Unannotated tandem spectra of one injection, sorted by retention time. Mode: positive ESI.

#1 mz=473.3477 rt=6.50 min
strong (>30%): 473.3442
medium (5-30%): 85.0285 109.0277 158.1277 272.0174 326.1716 355.2198 356.2077 373.2165 374.2742 388.9068 419.2409 450.2714
weak (<5%): 156.0772 167.0129 185.0255 196.1148 251.0440 275.1165 304.1961 309.2268 322.3988 337.2119 343.1004 374.2329 381.2047 387.1859 402.2110 415.0853 437.1605 471.2195

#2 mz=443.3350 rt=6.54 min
strong (>30%): 443.3342
medium (5-30%): 356.9626 414.9481
weak (<5%): 98.9735 105.0049 135.0819 162.1133 165.0840 183.0306 197.0159 222.1820 235.1937 260.1240 278.9718 293.2094 299.1974 305.2437 306.8860 309.2096 318.9969 323.2508 359.2438 373.1365 381.1796 382.1472 392.2392 415.1870 421.3199 441.1784 441.6953

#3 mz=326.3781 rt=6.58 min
strong (>30%): 326.3769
medium (5-30%): 91.9817 95.0169 111.1079 113.0982 135.0061 135.0908 171.9846 186.2226 198.8772 283.6884 287.1965 294.9187 307.2006 310.3162 318.7732
weak (<5%): 95.0868 219.2137

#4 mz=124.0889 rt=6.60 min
strong (>30%): 124.0867
medium (5-30%): 108.9599 111.0416 116.9595
weak (<5%): 115.9617

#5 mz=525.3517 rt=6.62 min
strong (>30%): 341.3030 509.4059 525.3501
medium (5-30%): 85.1028 88.0427 89.0576 133.0857 135.1076 155.0127 177.1049 184.0709 196.1358 204.8474 216.1470 229.9059 239.1446 260.0568 282.9644 327.2106 340.2554 342.3048 421.2144 421.2802 432.8571 440.9918 481.2093 482.9346 485.3142 491.3003 522.3449 522.8511 523.3585
weak (<5%): 104.1086 292.2162 308.2935 523.2935

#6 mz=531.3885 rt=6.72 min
strong (>30%): 531.3890
weak (<5%): 116.0016 117.0927 129.0568 130.0870 140.9590 198.9799 207.0808 220.8948 329.1932 337.2013 338.2073 341.2968 393.2391 393.8858 419.1213 453.1108 465.0757 467.1607 472.2538 473.2643 483.8209 507.1927 512.1389 522.2574 529.1003 529.2846 529.3479

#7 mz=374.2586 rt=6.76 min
strong (>30%): 133.1007 263.2389 337.2113 374.2586
medium (5-30%): 116.9862 130.0631 137.1304 150.1248 156.0883 161.1340 165.1679 175.1471 193.0436 209.0225 213.1446 248.1647 254.0856 264.2463 265.2322 273.1392 281.2516 285.8917 309.0551 317.2707 337.2740 338.2129 340.1393 354.8731 371.1396 371.9354 372.1583 372.2939

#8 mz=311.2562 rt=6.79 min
strong (>30%): 311.2535
medium (5-30%): 104.0083 107.9681 115.9597 125.1354 165.1242 167.0234 193.1237 249.0303 251.1265 271.1254 271.9890 294.9850
weak (<5%): 231.8060 309.1274

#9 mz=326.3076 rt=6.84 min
strong (>30%): 186.2193 237.0374 301.1734 303.1843 326.3062
medium (5-30%): 184.0736 239.9327 241.0676 244.9219 309.2758

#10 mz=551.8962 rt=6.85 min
strong (>30%): 106.0503 117.0920 117.9959 121.9782 155.0140 175.1328 194.1444 198.9696 203.1587 226.1598 244.1623 245.0544 251.1619 253.1957 264.2766 313.2018 320.1967 322.1284 350.0410 369.3389 371.2489 445.2746 485.1193 504.4133 520.0547 540.9089

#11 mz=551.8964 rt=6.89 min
strong (>30%): 97.1010 101.0983 115.0761 117.0940 140.0813 175.1328 176.1416 180.9578 184.0672 186.1239 200.9429 215.1449 215.1629 244.1678 255.1534 287.1172 312.2166 331.2236 369.3490 389.2537 401.0075 433.2368 509.5615 515.2094 527.0325 543.8882 549.3646
medium (5-30%): 120.0791 233.1243 240.9645 463.4387 499.2829 531.3334

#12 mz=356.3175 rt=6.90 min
strong (>30%): 90.0922 95.0220 97.1035 107.9710 109.0339 117.0601 179.1818 184.0745 224.8909 232.1493 263.2377 286.8299 296.2672 297.1286 331.3002 354.2202 356.3221

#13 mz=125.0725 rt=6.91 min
strong (>30%): 84.9451 84.9609 102.9712

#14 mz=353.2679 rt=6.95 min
strong (>30%): 353.2689
medium (5-30%): 77.0069 95.0156 135.0013 137.0046 184.0732 235.1668 265.2810 313.2886 331.2975 332.3038 351.1333
weak (<5%): 107.0400 117.0725 121.0540 175.1351 230.0025 245.1153 251.1195 256.2637 267.2708 277.0583 291.8912 321.1131 322.3199 331.2608 343.2973 347.9703 350.7599 351.1784

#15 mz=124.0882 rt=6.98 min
strong (>30%): 124.0875
medium (5-30%): 123.0936
weak (<5%): 123.9601 124.0400

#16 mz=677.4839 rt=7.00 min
strong (>30%): 677.4788
medium (5-30%): 101.0214 133.0829 137.1357 163.1009 221.2253 399.1365 423.2136 428.9559 435.1225 462.9629 487.9844 502.4454 520.2488 520.5302 530.7815 538.5023 539.5090 541.2797 546.3358 549.8750 577.2425 633.2125 634.1782 641.1832 675.4958 675.5644
weak (<5%): 237.0334 262.0759 279.8730 285.0923 422.2637 431.8794 537.4840 538.4365 636.0992

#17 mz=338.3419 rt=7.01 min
strong (>30%): 338.3434
medium (5-30%): 83.0867 97.1032 100.1146 139.0328 149.1359 184.0729 261.1424 278.1694 278.2469 279.0061 281.0893 281.3141 283.1749 296.1500 297.1663 321.3019 322.3132 332.9194 336.1986

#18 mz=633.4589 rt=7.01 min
strong (>30%): 633.4568
medium (5-30%): 95.0521 167.9890 168.0354 177.1129 184.0720 211.0180 265.2512 275.0699 292.9997 296.8827 299.9886 378.7856 383.9734 411.0121 444.3421 466.7957 466.9258 495.7746 518.8257 539.2886 626.8173 630.4117 631.5036
weak (<5%): 119.0480 169.0435 246.9311 254.9821 282.2830 300.2545 549.2625 571.1862 586.3660 630.3679

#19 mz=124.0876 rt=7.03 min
strong (>30%): 124.0875
weak (<5%): 80.0503

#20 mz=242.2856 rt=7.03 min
strong (>30%): 242.2868
medium (5-30%): 203.0884 209.1546 212.9815

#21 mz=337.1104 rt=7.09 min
strong (>30%): 82.9381 85.1019 97.1030 99.0518 121.1018 124.0769 153.1302 198.1050 211.2122 229.0691 238.9886 242.1357 247.2407 265.2507 290.9867 319.1219 319.2299 324.1594 335.2528

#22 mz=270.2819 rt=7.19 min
strong (>30%): 270.2798
medium (5-30%): 83.0814 96.0901 139.0738 171.0034 187.1133 188.1218 231.1207 243.0760 251.2255
weak (<5%): 145.0984

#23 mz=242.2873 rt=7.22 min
strong (>30%): 242.2854
medium (5-30%): 175.0445 200.1975

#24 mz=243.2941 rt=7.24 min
strong (>30%): 135.0807 136.1085 226.1726 243.2948

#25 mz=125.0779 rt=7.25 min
strong (>30%): 83.0619 84.9626 116.9716 123.0234

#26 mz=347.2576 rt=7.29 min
strong (>30%): 347.2540
medium (5-30%): 140.0819 165.9229 278.8850 300.0058 312.8875 313.0918 341.2374 345.2827

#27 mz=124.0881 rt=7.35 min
strong (>30%): 124.0872
weak (<5%): 83.0611 105.0444

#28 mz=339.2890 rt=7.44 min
strong (>30%): 337.1051 339.2864
medium (5-30%): 109.1019 123.1083 137.0597 251.1440 255.0566 321.2622 337.2627
weak (<5%): 80.9496 83.0479 85.1045 97.0629 121.0929 195.1730 269.2313 337.0261 337.1761

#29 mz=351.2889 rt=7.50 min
strong (>30%): 351.2935
medium (5-30%): 85.1017 124.0883 129.0700 149.0942 169.1559 221.1430 229.0912 234.0804 239.1005 313.2820 331.3047 349.2641
weak (<5%): 349.1084

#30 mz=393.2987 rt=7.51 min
strong (>30%): 393.2993
medium (5-30%): 331.1820
weak (<5%): 80.9474 86.0981 97.1036 123.0436 141.0728 144.9859 149.0110 153.9923 186.8213 189.0371 206.2141 239.2421 272.1366 275.1668 300.0621 304.8074 305.2811 309.9710 351.3705 356.2770 366.1936 367.1689 367.2020 387.7891 391.2275

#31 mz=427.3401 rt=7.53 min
strong (>30%): 427.3412
medium (5-30%): 85.0297 120.0812 133.1008 144.1067 157.1245 166.0806 250.0094 287.0338 305.1226 315.2451 323.2151 341.2386 343.2583 353.2059 381.2773 399.2798 411.2183 424.2254 425.3051

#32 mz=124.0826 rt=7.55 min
strong (>30%): 84.0550 109.0202

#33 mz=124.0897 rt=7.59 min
strong (>30%): 124.0880
weak (<5%): 83.0619

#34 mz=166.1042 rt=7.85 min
strong (>30%): 124.0890
medium (5-30%): 81.0431 120.0843 125.0948 131.9729 142.9723

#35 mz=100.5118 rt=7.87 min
strong (>30%): 88.0058 97.0098 97.5120

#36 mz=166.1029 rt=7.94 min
strong (>30%): 124.0880
medium (5-30%): 80.9493 84.0821 120.0801 125.0743 150.0296

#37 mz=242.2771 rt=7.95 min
strong (>30%): 80.9456 99.1006 174.7935 184.8870 185.0811 199.0811 224.1019

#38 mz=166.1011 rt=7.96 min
strong (>30%): 124.0871 148.0847 166.0973
medium (5-30%): 84.0443 120.0832 121.0842 125.0782 125.0987
weak (<5%): 142.9671

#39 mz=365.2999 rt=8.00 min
strong (>30%): 113.0659 124.0871 158.9617 167.9253 175.1312 227.9527 235.0951 237.1058 267.9717 339.1727
medium (5-30%): 159.9659 160.9618 363.1829

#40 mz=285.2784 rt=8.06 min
strong (>30%): 285.2816
medium (5-30%): 81.0735 82.9466 85.1027 89.0382 89.0611 101.0612 115.0756 117.0915 131.1082 133.9748 140.1174 151.0125 159.1394 167.1414 197.0059 201.1837 216.9075 240.1505 244.1313 252.9131 256.2729 258.1239 261.8942 265.2475

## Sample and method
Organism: Homo sapiens
Acquired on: impact
Preparation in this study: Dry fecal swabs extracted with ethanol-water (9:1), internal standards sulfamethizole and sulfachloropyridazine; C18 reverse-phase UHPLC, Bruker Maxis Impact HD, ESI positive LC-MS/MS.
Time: day 18
Clinical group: healthy
Material: feces
Method: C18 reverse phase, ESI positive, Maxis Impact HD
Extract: ethanol-water (9:1)
Project: Malawi Legume Study
MassIVE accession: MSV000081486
